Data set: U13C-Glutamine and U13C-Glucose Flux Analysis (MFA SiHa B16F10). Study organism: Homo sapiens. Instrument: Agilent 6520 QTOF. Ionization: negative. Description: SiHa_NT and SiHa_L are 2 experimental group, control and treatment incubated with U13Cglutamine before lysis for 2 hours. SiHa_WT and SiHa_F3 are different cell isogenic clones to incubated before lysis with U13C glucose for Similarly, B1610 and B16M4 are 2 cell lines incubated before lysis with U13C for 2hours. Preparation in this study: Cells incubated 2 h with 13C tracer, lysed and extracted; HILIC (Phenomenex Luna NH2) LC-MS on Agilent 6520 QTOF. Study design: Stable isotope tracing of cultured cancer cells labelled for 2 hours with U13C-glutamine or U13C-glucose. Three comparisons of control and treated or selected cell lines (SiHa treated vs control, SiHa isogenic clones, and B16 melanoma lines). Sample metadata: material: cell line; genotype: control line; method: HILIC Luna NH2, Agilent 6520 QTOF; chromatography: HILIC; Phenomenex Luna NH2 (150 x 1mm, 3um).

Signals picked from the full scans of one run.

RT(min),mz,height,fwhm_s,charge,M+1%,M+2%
8.27,750.543,2.8e3,92,-,-,-
8.27,176.982,2.0e3,163,-,-,-
8.27,262.068,1.0e3,14,-,-,-
8.27,388.814,9.0e2,26,-,-,-
8.27,286.912,8.7e2,28,-,-,-
8.28,700.525,2.2e3,82,1,52,23
8.28,194.938,1.7e3,168,-,-,-
8.28,880.021,1.3e3,148,-,-,-
8.30,810.528,1.0e3,29,-,-,-
8.32,275.106,1.6e3,47,-,-,-
8.32,814.557,1.5e3,93,1,58,-
8.32,204.066,1.2e3,33,-,-,-
8.32,253.017,9.9e2,16,-,-,-
8.33,776.562,1.6e3,111,-,-,-
8.33,846.610,1.0e3,9,-,-,-
8.33,121.028,8.4e2,36,-,-,-
8.35,319.136,1.1e3,13,-,-,-
8.35,227.202,1.0e3,32,-,-,-
8.35,248.044,9.6e2,14,-,-,-
8.37,465.163,1.6e3,9,-,-,-
8.38,253.020,8.4e2,17,-,-,-
8.42,211.076,1.5e3,17,-,-,-
8.45,210.929,1.8e3,14,-,-,-
8.45,143.106,1.2e3,55,-,-,-
8.47,215.031,1.1e3,7,-,-,-
8.52,330.915,1.0e3,8,-,-,-
8.52,802.593,9.5e2,43,-,-,-
8.52,806.592,8.4e2,57,-,-,-
8.57,804.596,1.3e3,59,-,-,-
8.58,242.079,1.4e3,33,-,-,-
8.58,330.089,1.1e3,9,-,-,-
8.58,802.584,1.0e3,20,1,56,-
8.60,176.038,2.1e3,31,-,-,-
8.60,822.578,1.1e3,62,-,-,-
8.60,680.566,9.0e2,34,-,-,-
8.63,726.541,1.1e3,99,-,-,-
8.63,316.110,1.0e3,17,-,-,-
8.63,171.137,9.3e2,43,-,-,-
8.63,686.603,9.0e2,66,1,35,-
8.65,330.095,1.2e3,6,-,-,-
8.67,778.563,1.5e3,58,1,70,-
8.68,958.970,9.3e2,39,-,-,-
8.73,211.073,1.0e3,23,-,-,-
8.73,346.090,9.2e2,9,-,-,-
8.75,317.097,8.7e2,21,-,-,-
8.77,292.070,1.4e3,14,-,-,-
8.77,795.553,1.4e3,69,-,-,-
8.77,289.068,1.2e3,7,-,-,-
8.77,118.148,1.1e3,12,-,-,-
8.77,638.208,8.9e2,55,-,-,-
8.78,372.134,9.8e2,20,-,-,-
8.78,129.053,9.8e2,22,-,-,-
8.78,677.546,9.8e2,88,-,-,-
8.78,823.575,9.6e2,27,-,-,-
8.80,684.596,1.1e3,81,1,50,-
8.80,346.094,1.0e3,7,-,-,-
8.82,519.109,2.5e3,57,-,-,-
8.82,465.164,1.4e3,57,-,-,-
8.82,752.543,1.0e3,54,-,-,-
8.83,368.244,1.9e3,66,-,-,-
8.83,120.042,1.2e3,14,-,-,-
8.83,178.007,1.0e3,12,-,-,-
8.83,777.560,9.5e2,40,-,-,-
8.85,304.062,2.1e3,29,-,-,-
8.85,330.920,1.5e3,10,-,-,-
8.87,391.122,1.3e3,30,-,-,-
8.87,779.564,1.2e3,27,-,-,-
8.87,769.551,8.5e2,76,-,-,-
8.88,637.207,1.8e3,100,-,-,-
8.88,754.548,1.4e3,60,-,-,-
8.88,359.115,9.1e2,17,-,-,-
8.90,290.064,1.7e3,48,-,-,-
8.90,245.089,1.2e3,28,-,-,-
8.90,798.557,1.0e3,13,-,-,-
8.90,799.569,9.0e2,16,-,-,-
8.90,682.573,8.6e2,64,-,-,-
8.92,305.068,9.0e2,25,-,-,-
8.93,636.210,1.8e3,96,-,-,-
8.93,250.043,1.5e3,15,-,-,-
8.95,521.112,1.4e3,56,-,-,-
8.95,798.565,8.9e2,31,-,-,-
8.97,520.112,1.0e3,45,-,-,-
8.98,423.099,9.0e2,14,-,-,-
9.00,288.065,2.7e3,86,-,-,-
9.00,304.059,2.2e3,40,-,-,-
9.03,327.025,2.6e3,10,-,-,-
9.03,326.030,2.0e3,27,-,-,-
9.05,316.061,1.5e3,30,-,-,-
9.05,423.093,1.1e3,67,-,-,-
9.05,571.494,9.6e2,29,-,-,-
9.05,341.030,9.4e2,25,-,-,-
9.05,435.079,8.7e2,16,-,-,-
9.05,92.926,8.5e2,38,-,-,-
9.07,245.093,1.1e3,20,-,-,-
9.07,372.137,9.0e2,5,-,-,-
9.07,779.559,8.4e2,34,-,-,-
9.08,331.098,2.7e3,33,-,-,-
9.08,176.039,1.3e3,6,-,-,-
9.08,306.063,1.3e3,36,-,-,-
9.12,263.052,2.7e3,61,1,16,-
9.12,794.549,2.4e3,76,-,-,-
9.12,304.061,2.0e3,22,-,-,-
9.12,339.032,2.0e3,41,-,-,-
9.12,782.565,1.6e3,58,-,-,-
9.12,132.010,1.4e3,36,-,-,-
9.12,242.079,9.1e2,18,-,-,-
9.12,211.071,8.9e2,20,-,-,-
9.13,347.089,2.5e3,70,-,-,-
9.13,373.120,1.3e3,42,-,-,-
9.13,220.055,9.7e2,11,-,-,-
9.15,326.031,1.5e3,17,-,-,-
9.15,333.104,1.4e3,42,-,-,-
9.17,285.100,1.9e3,10,-,-,-
9.17,220.051,1.2e3,15,-,-,-
9.17,435.085,1.0e3,28,-,-,-
9.17,1041.042,1.0e3,63,-,-,-
9.18,276.048,2.1e3,68,-,-,-
9.18,444.133,1.9e3,56,-,-,-
9.18,289.064,1.3e3,19,-,-,-
9.18,783.571,1.2e3,58,-,-,-
9.18,356.990,8.8e2,27,-,-,-
9.20,417.074,1.6e3,53,-,-,-
9.20,781.568,1.5e3,60,-,-,-
9.20,806.582,9.1e2,11,-,-,-
9.22,198.951,8.7e2,7,-,-,-
9.23,193.050,1.4e3,13,-,-,-
9.23,306.072,1.2e3,10,-,-,-
9.23,343.102,1.1e3,5,-,-,-
9.23,420.144,8.6e2,32,-,-,-
9.25,808.569,1.3e3,61,1,64,-
9.25,365.031,8.6e2,8,-,-,-
9.27,768.547,1.2e3,77,-,-,-
9.27,415.165,1.0e3,19,-,-,-
9.27,431.174,9.6e2,15,-,-,-
9.28,444.137,1.7e3,33,-,-,-
9.28,317.092,1.7e3,41,-,-,-
9.28,306.068,1.4e3,27,-,-,-
9.28,250.048,1.0e3,20,-,-,-
9.30,797.557,1.5e3,69,-,-,-
9.30,332.092,1.4e3,16,-,-,-
9.30,958.967,1.1e3,13,-,-,-
9.30,374.134,9.5e2,32,-,-,-
9.32,369.239,2.5e3,66,-,-,-
9.32,262.057,1.1e3,49,-,-,-
9.33,336.895,1.4e3,24,-,-,-
9.33,391.119,1.3e3,41,-,-,-
9.33,118.148,1.1e3,15,-,-,-
9.33,464.297,1.0e3,27,-,-,-
9.33,778.557,9.1e2,28,-,-,-
9.35,175.085,2.8e3,16,-,-,-
9.35,330.082,2.4e3,47,-,-,-
9.35,316.063,1.5e3,29,-,-,-
9.35,311.910,1.1e3,23,-,-,-
9.35,359.110,9.9e2,13,-,-,-
9.35,356.994,9.7e2,15,-,-,-
9.37,388.129,2.5e3,55,-,-,-
9.37,232.923,2.1e3,29,-,-,-
9.37,276.930,1.9e3,27,-,-,-
9.37,402.138,9.5e2,21,-,-,-
9.38,422.117,1.2e3,11,-,-,-
9.38,132.084,1.2e3,30,-,-,-
9.38,806.581,1.0e3,28,-,-,-
9.40,210.930,2.5e3,34,-,-,-
9.40,329.920,1.8e3,23,-,-,-
9.40,390.126,1.3e3,52,-,-,-
9.40,220.054,1.3e3,14,-,-,-
9.40,365.026,1.1e3,22,-,-,-
9.40,401.006,1.0e3,10,-,-,-
9.42,328.149,2.0e3,30,-,-,-
9.42,198.952,2.0e3,16,-,-,-
9.42,195.031,1.0e3,30,-,-,-
9.42,447.015,8.6e2,24,-,-,-
9.42,401.000,8.4e2,23,-,-,-
9.45,259.919,2.1e3,22,-,-,-
9.45,260.917,1.7e3,17,-,-,-
9.45,271.155,1.7e3,10,-,-,-
9.45,150.077,1.5e3,20,-,-,-
9.45,303.079,1.2e3,12,-,-,-
9.45,380.904,1.0e3,21,-,-,-
9.45,367.025,9.9e2,29,-,-,-
9.45,275.051,9.2e2,23,-,-,-
9.45,315.108,9.1e2,44,-,-,-
9.45,680.559,8.6e2,22,-,-,-
9.47,373.118,1.3e3,28,-,-,-
9.47,211.067,9.2e2,16,-,-,-
9.48,394.970,1.3e3,7,-,-,-
9.48,364.125,1.2e3,28,-,-,-
9.48,375.129,8.8e2,26,-,-,-
9.48,390.825,8.5e2,19,-,-,-
9.48,326.103,8.5e2,12,-,-,-
9.50,982.998,1.6e3,62,-,-,-
9.50,372.133,1.3e3,36,-,-,-
9.50,346.094,1.0e3,12,-,-,-
9.50,239.067,9.3e2,4,-,-,-
9.50,129.054,9.1e2,8,-,-,-
9.50,307.955,8.9e2,9,-,-,-
9.52,215.068,2.4e3,9,-,-,-
9.52,272.988,1.7e3,11,-,-,-
9.52,395.968,1.6e3,11,-,-,-
9.52,286.924,1.4e3,8,-,-,-
9.52,392.961,1.3e3,8,-,-,-
9.52,289.944,1.3e3,8,-,-,-
9.52,192.997,1.2e3,17,-,-,-
9.52,120.040,1.1e3,18,-,-,-
9.52,423.178,1.1e3,16,-,-,-
9.52,311.093,1.1e3,12,-,-,-
9.52,313.093,9.8e2,8,-,-,-
9.53,286.099,2.0e3,12,-,-,-
9.53,196.009,1.3e3,14,-,-,-
9.53,250.041,9.9e2,6,-,-,-
9.55,312.091,2.6e3,11,-,-,-
9.55,272.985,2.1e3,18,-,-,-
9.55,286.103,1.9e3,15,-,-,-
9.55,309.082,1.6e3,13,-,-,-
9.55,144.046,9.5e2,8,-,-,-
9.57,300.036,2.0e3,20,-,-,-
9.57,226.025,1.3e3,10,-,-,-
9.57,148.990,1.1e3,14,-,-,-
9.57,269.978,1.1e3,9,-,-,-
9.57,225.080,9.1e2,13,-,-,-
9.58,117.033,1.4e3,9,-,-,-
9.58,327.033,1.4e3,12,-,-,-
9.58,225.083,1.1e3,6,-,-,-
9.58,352.130,8.9e2,15,-,-,-
9.60,115.020,2.8e3,10,-,-,-
9.62,422.102,1.7e3,17,-,-,-
9.62,196.006,1.2e3,10,-,-,-
9.62,290.064,1.1e3,8,-,-,-
9.62,802.566,9.7e2,46,-,-,-
9.63,288.984,2.6e3,13,-,-,-
9.63,408.079,1.8e3,14,-,-,-
9.63,298.993,1.7e3,15,-,-,-
9.63,152.000,1.5e3,14,-,-,-
9.63,405.071,1.3e3,13,-,-,-
9.65,1010.024,9.5e2,13,-,-,-
9.67,419.084,1.2e3,11,-,-,-
9.67,120.037,9.4e2,6,-,-,-
9.67,92.034,9.1e2,17,-,-,-
9.67,137.034,8.9e2,10,-,-,-
9.68,208.068,1.3e3,12,-,-,-
9.72,818.587,1.0e3,74,-,-,-
9.73,227.201,1.3e3,41,-,-,-
9.75,285.098,2.6e3,12,-,-,-
9.77,524.297,1.8e3,19,-,-,-
9.77,332.096,9.1e2,9,-,-,-
9.80,316.066,8.5e2,7,-,-,-
9.83,465.169,1.5e3,27,-,-,-
9.83,327.027,1.3e3,8,-,-,-
9.83,306.064,9.8e2,8,-,-,-
9.85,332.091,1.1e3,15,-,-,-
9.85,388.137,9.2e2,6,-,-,-
9.85,174.957,8.5e2,13,-,-,-
9.87,152.938,1.1e3,28,-,-,-
9.88,326.031,1.7e3,33,-,-,-
9.88,130.087,1.1e3,31,-,-,-
9.90,210.928,2.0e3,26,-,-,-
9.90,327.033,1.2e3,16,-,-,-
9.90,522.281,9.7e2,24,-,-,-
9.90,444.131,9.7e2,9,-,-,-
9.92,230.915,9.9e2,14,-,-,-
9.93,129.019,9.7e2,15,-,-,-
9.93,146.033,9.2e2,12,-,-,-
9.95,417.071,1.3e3,15,-,-,-
9.97,116.071,1.5e3,75,-,-,-
9.97,983.000,1.3e3,88,-,-,-
9.97,233.000,9.8e2,9,-,-,-
9.97,272.107,8.8e2,7,-,-,-
9.98,160.061,1.5e3,16,-,-,-
9.98,331.107,1.0e3,15,-,-,-
9.98,290.065,9.3e2,42,-,-,-
10.00,345.096,2.2e3,11,-,-,-
10.02,215.032,8.5e2,21,-,-,-
10.03,161.993,1.5e3,16,-,-,-
10.03,144.028,1.1e3,20,-,-,-
10.05,321.080,1.8e3,18,-,-,-
10.05,272.100,8.9e2,11,-,-,-
10.07,392.290,1.2e3,36,-,-,-
10.08,216.087,2.1e3,20,-,-,-
10.08,452.179,1.3e3,24,-,-,-
10.08,326.029,1.0e3,19,-,-,-
10.08,334.142,9.3e2,11,-,-,-
10.10,126.017,2.0e3,21,-,-,-
10.10,208.070,1.6e3,122,-,-,-
10.10,226.090,9.3e2,14,-,-,-
10.10,199.168,9.2e2,12,-,-,-
10.10,186.038,8.8e2,20,-,-,-
10.12,231.061,1.0e3,15,-,-,-
10.13,392.068,2.4e3,24,-,-,-
10.13,211.076,1.1e3,9,-,-,-
10.13,445.206,1.0e3,11,-,-,-
10.15,400.054,1.7e3,21,-,-,-
10.15,289.060,1.5e3,6,-,-,-
10.15,323.081,1.2e3,9,-,-,-
10.15,235.180,1.2e3,76,-,-,-
10.17,438.182,2.5e3,10,-,-,-
10.17,88.040,2.2e3,19,-,-,-
10.17,221.056,1.3e3,10,-,-,-
10.17,146.031,1.0e3,13,-,-,-
10.20,240.084,1.4e3,14,-,-,-
10.20,177.039,1.4e3,42,-,-,-
10.20,104.035,1.4e3,23,-,-,-
10.22,465.167,1.5e3,26,-,-,-
10.23,174.955,1.5e3,28,-,-,-
10.23,281.096,1.4e3,21,-,-,-
10.23,211.077,1.3e3,32,-,-,-
10.25,130.086,1.5e3,21,-,-,-
10.25,392.292,1.2e3,40,-,-,-
10.27,186.972,8.6e2,20,-,-,-
10.28,957.968,2.3e3,152,-,-,-
10.28,131.045,1.3e3,17,-,-,-
10.28,143.107,1.1e3,144,-,-,-
10.28,171.137,1.0e3,21,-,-,-
10.28,340.111,9.9e2,15,-,-,-
10.28,209.067,9.1e2,64,-,-,-
10.28,144.064,8.8e2,14,-,-,-
10.30,406.158,1.3e3,48,-,-,-
10.30,301.999,1.1e3,17,-,-,-
10.33,137.034,9.4e2,14,-,-,-
10.35,340.105,1.1e3,10,-,-,-
10.35,331.101,9.8e2,14,-,-,-
10.35,292.893,8.5e2,8,-,-,-
10.37,130.042,2.8e3,15,-,-,-
10.37,234.921,8.7e2,17,-,-,-
10.38,325.024,2.0e3,5,-,-,-
10.40,248.046,1.0e3,19,-,-,-
10.40,138.939,8.8e2,11,-,-,-
10.43,304.060,1.4e3,17,-,-,-
10.45,287.140,1.1e3,6,-,-,-
10.45,392.287,9.9e2,9,-,-,-
10.45,334.141,9.0e2,17,-,-,-
10.48,289.061,1.6e3,30,-,-,-
10.48,227.201,1.3e3,75,-,-,-
10.48,329.091,1.1e3,53,-,-,-
10.48,280.135,9.7e2,23,-,-,-
10.50,345.092,2.1e3,33,1,23,52
10.50,156.006,1.1e3,21,-,-,-
10.50,215.047,1.1e3,10,-,-,-
10.50,253.021,9.6e2,7,-,-,-
10.53,635.212,9.1e2,5,-,-,-
10.55,325.026,2.3e3,43,-,-,-
10.57,255.232,2.3e3,107,-,-,-
10.57,192.019,1.0e3,38,-,-,-
10.58,233.046,1.5e3,44,-,-,-
10.58,272.117,1.4e3,14,2,18,-
10.60,185.022,2.2e3,18,-,-,-
10.60,188.032,9.6e2,15,-,-,-
10.62,217.060,1.8e3,18,-,-,-
10.62,74.025,1.4e3,21,-,-,-
10.62,147.048,1.0e3,13,-,-,-
10.65,999.921,1.4e3,135,-,-,-
10.67,274.053,1.8e3,44,-,-,-
10.67,116.035,9.9e2,15,-,-,-
10.68,331.108,1.5e3,26,-,-,-
10.68,120.035,9.4e2,15,-,-,-
10.70,194.940,1.9e3,15,-,-,-
10.70,132.936,9.3e2,46,-,-,-
10.72,288.068,1.3e3,49,-,-,-
10.73,193.054,2.3e3,87,-,-,-
10.73,195.042,1.1e3,20,-,-,-
10.75,318.147,1.0e3,24,-,-,-
10.75,186.973,8.5e2,30,-,-,-
10.77,210.926,1.8e3,35,-,-,-
10.77,258.922,1.1e3,38,-,-,-
10.78,174.955,2.1e3,65,-,-,-
10.78,286.911,2.0e3,51,-,-,-
10.78,61.989,1.1e3,39,-,-,-
10.82,361.187,1.1e3,29,-,-,-
10.82,121.029,8.6e2,34,-,-,-
10.83,331.267,1.7e3,66,-,-,-
10.83,288.909,1.0e3,48,-,-,-
10.85,325.022,2.2e3,6,-,-,-
10.85,274.126,2.0e3,16,-,-,-
10.85,304.062,1.4e3,37,-,-,-
10.85,347.096,1.1e3,22,-,-,-
10.87,345.088,1.7e3,6,-,-,-
10.87,210.923,1.5e3,14,-,-,-
10.87,635.211,1.0e3,21,1,56,-
10.87,388.135,9.3e2,79,-,-,-
10.87,318.149,9.0e2,14,-,-,-
10.88,327.022,1.4e3,54,-,-,-
10.88,331.105,1.2e3,16,-,-,-
10.88,334.143,9.2e2,13,-,-,-
10.90,136.937,2.9e3,123,-,-,-
10.90,233.924,1.1e3,41,-,-,-
10.90,272.110,9.9e2,11,-,-,-
10.92,1001.919,1.4e3,360,1,17,-
10.92,234.921,9.8e2,33,-,-,-
10.93,275.105,1.6e3,80,-,-,-
10.93,292.890,1.3e3,35,-,-,-
10.93,392.288,9.8e2,77,1,34,-
10.95,289.061,1.5e3,8,-,-,-
10.97,331.267,1.7e3,52,-,-,-
10.97,285.046,1.2e3,11,-,-,-
10.97,211.074,1.2e3,39,-,-,-
10.98,465.172,1.5e3,14,1,40,-
10.98,304.064,1.0e3,6,-,-,-
11.00,216.020,2.0e3,17,-,-,-
11.00,192.071,1.2e3,7,-,-,-
11.02,156.985,1.0e3,9,-,-,-
11.03,233.044,1.6e3,29,-,-,-
